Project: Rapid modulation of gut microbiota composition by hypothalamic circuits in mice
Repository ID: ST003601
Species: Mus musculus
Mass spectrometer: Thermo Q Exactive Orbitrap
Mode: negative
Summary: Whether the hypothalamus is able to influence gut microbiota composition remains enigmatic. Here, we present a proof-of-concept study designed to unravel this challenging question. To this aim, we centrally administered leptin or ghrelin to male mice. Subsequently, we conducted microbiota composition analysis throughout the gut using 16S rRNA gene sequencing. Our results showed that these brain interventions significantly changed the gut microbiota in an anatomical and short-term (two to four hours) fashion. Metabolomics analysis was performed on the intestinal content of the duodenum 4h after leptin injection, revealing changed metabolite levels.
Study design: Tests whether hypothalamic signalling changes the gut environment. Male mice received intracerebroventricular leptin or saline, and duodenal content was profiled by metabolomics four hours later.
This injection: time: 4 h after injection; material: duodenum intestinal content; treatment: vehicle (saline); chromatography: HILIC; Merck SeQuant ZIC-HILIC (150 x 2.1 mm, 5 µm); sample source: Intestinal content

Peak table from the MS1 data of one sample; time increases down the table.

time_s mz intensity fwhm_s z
543 386.134 2.6e5 16 -
543 464.228 2.3e5 13 -
543 328.188 1.0e5 23 -
543 552.284 9.2e4 26 -
543 334.144 8.4e4 13 -
543 421.209 8.3e4 29 -
547 528.286 6.7e5 13 -
547 480.307 4.0e5 20 -
547 301.096 2.5e5 13 -
547 375.171 1.7e5 13 -
547 411.148 1.4e5 16 -
547 288.975 1.2e5 16 -
547 342.167 8.7e4 13 -
547 226.013 5.2e4 20 -
550 192.035 5.3e5 36 -
550 515.286 5.1e5 16 1
550 190.035 5.1e5 10 -
550 154.059 5.0e5 10 -
550 221.903 4.4e5 26 -
550 181.073 3.9e5 10 -
550 302.172 2.8e5 16 -
550 381.215 2.7e5 23 1
550 338.149 2.6e5 16 -
550 389.168 2.5e5 13 -
550 191.021 1.9e5 29 -
550 500.272 1.6e5 13 -
550 284.162 1.2e5 26 -
550 230.007 1.2e5 26 -
550 458.262 1.1e5 55 -
550 356.158 1.1e5 16 -
550 185.094 1.1e5 16 -
550 160.850 9.0e4 20 -
550 324.073 7.9e4 13 -
550 455.173 6.4e4 39 -
550 209.834 3.9e4 22 -
553 209.935 2.8e5 16 -
553 80.995 1.0e5 39 -
553 155.867 8.7e4 19 -
553 82.993 4.6e4 22 -
556 407.989 1.9e5 13 -
